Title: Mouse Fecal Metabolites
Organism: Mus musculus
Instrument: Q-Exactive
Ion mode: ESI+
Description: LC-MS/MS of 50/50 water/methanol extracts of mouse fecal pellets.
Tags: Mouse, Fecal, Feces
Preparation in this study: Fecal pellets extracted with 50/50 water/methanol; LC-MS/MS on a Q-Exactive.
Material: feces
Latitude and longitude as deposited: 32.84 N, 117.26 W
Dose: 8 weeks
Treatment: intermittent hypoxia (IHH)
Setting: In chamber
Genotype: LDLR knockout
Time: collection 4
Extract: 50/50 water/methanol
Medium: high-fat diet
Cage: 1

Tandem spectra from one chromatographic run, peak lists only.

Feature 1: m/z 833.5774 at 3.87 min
353.2473 = 100%
371.2578 = 85%
354.2505 = 28%
372.2614 = 25%
389.2686 = 14%
373.2726 = 14%
335.2362 = 9%
355.2619 = 6%
245.1535 = 6%
271.1689 = 5%

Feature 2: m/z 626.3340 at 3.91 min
126.0221 = 100%
238.0742 = 63%
67.0545 = 12%
220.0637 = 10%
353.2476 = 10%
113.0598 = 9%
180.1018 = 8%
239.0769 = 6%
85.0648 = 6%
206.0811 = 6%
335.2366 = 5%
371.2579 = 5%
95.0491 = 5%

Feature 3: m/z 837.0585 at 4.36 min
356.2663 = 100%
355.2628 = 80%
374.2768 = 79%
373.2733 = 57%
357.2693 = 56%
375.2797 = 47%
427.3245 = 11%
431.2769 = 9%
428.3270 = 8%
426.3214 = 7%
358.2723 = 7%
338.2554 = 6%
213.1641 = 6%
376.2825 = 6%
159.1167 = 6%
245.1533 = 5%
337.2513 = 5%
429.2610 = 5%
392.2871 = 5%
320.2445 = 4%
214.1671 = 4%
147.1170 = 4%

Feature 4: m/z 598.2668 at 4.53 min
180.1020 = 100%
181.1054 = 73%
182.1079 = 26%
464.2816 = 25%
126.0221 = 20%
304.1728 = 20%
465.2860 = 15%
305.1755 = 15%
303.1694 = 11%
463.2707 = 10%
338.2552 = 8%
124.0759 = 7%
337.2523 = 6%
208.0671 = 5%
462.2668 = 5%
339.2655 = 5%
59.0496 = 5%
201.1641 = 5%
306.1842 = 5%

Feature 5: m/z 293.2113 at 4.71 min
151.1116 = 100%
277.2154 = 91%
95.0855 = 88%
71.0857 = 78%
93.0698 = 72%
81.0700 = 72%
99.0805 = 66%
109.1014 = 58%
293.2153 = 56%
121.1014 = 51%
67.0546 = 50%
107.0854 = 50%
83.0857 = 50%
69.0702 = 49%
105.0701 = 46%
133.1015 = 44%
275.2000 = 43%
163.1115 = 43%
119.0858 = 41%
135.1173 = 41%
79.0543 = 40%
145.1014 = 40%
95.0492 = 36%
97.1022 = 34%
125.0977 = 33%
159.1188 = 31%
161.1344 = 29%
123.0819 = 29%
147.1189 = 28%
107.0504 = 27%
91.0551 = 26%
55.0551 = 25%
137.0979 = 25%
165.0934 = 25%
131.0872 = 25%
179.1454 = 23%

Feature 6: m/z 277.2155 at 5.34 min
81.0700 = 100%
93.0698 = 94%
95.0855 = 86%
121.1013 = 71%
107.0856 = 65%
67.0546 = 62%
109.1013 = 58%
69.0701 = 54%
151.1117 = 53%
135.1170 = 53%
79.0544 = 52%
133.1013 = 43%
105.0699 = 41%
95.0491 = 37%
91.0542 = 35%
119.0857 = 31%
235.1693 = 31%
71.0858 = 30%
81.0336 = 29%
161.1347 = 28%
147.1188 = 28%
179.1429 = 26%
57.0704 = 24%
123.1169 = 24%
149.1325 = 24%
83.0856 = 23%
55.0547 = 21%
99.0805 = 19%
233.1328 = 19%
165.1276 = 18%
117.0700 = 17%
259.2049 = 17%
149.0255 = 17%
131.0856 = 17%
125.0962 = 16%
163.1138 = 14%

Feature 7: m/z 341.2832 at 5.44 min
323.2727 = 100%
324.2762 = 32%
85.0648 = 31%
213.1638 = 29%
95.0854 = 27%
109.1012 = 25%
81.0699 = 21%
135.1169 = 21%
159.1166 = 17%
187.1483 = 17%
227.1792 = 17%
147.1169 = 15%
121.1012 = 15%
107.0868 = 14%
149.1324 = 13%
161.1346 = 12%
173.1326 = 12%
229.1947 = 12%
93.0698 = 12%
105.0699 = 12%
133.1030 = 11%
83.0857 = 10%
67.0546 = 10%
241.1950 = 10%
199.1480 = 10%
145.1031 = 10%
201.1639 = 10%
123.1184 = 9%
119.0857 = 9%
293.2112 = 8%
163.1503 = 8%
215.1796 = 8%
175.1509 = 8%
189.1638 = 8%
202.0849 = 7%
267.2149 = 7%

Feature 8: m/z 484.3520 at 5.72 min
484.3519 = 100%
321.2758 = 68%
322.2791 = 15%

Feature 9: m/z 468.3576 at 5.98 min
468.3576 = 100%
186.0652 = 13%
305.2805 = 10%
306.2893 = 2%
187.0720 = 1%
428.3758 = 1%
89.0603 = 1%
165.0927 = 1%

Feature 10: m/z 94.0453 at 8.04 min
71.0294 = 100%
80.0345 = 33%
72.0281 = 14%
53.9395 = 5%
81.0341 = 4%

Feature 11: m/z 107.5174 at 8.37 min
86.0064 = 100%
67.9352 = 21%
95.0117 = 18%
97.0094 = 12%
88.0042 = 8%
85.0077 = 8%
77.0012 = 6%
72.9374 = 5%

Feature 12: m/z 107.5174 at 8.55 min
86.0065 = 100%
67.9352 = 21%
97.0092 = 18%
95.0118 = 13%
88.0045 = 8%
85.0070 = 7%
72.9376 = 5%
77.0020 = 4%
67.0300 = 4%
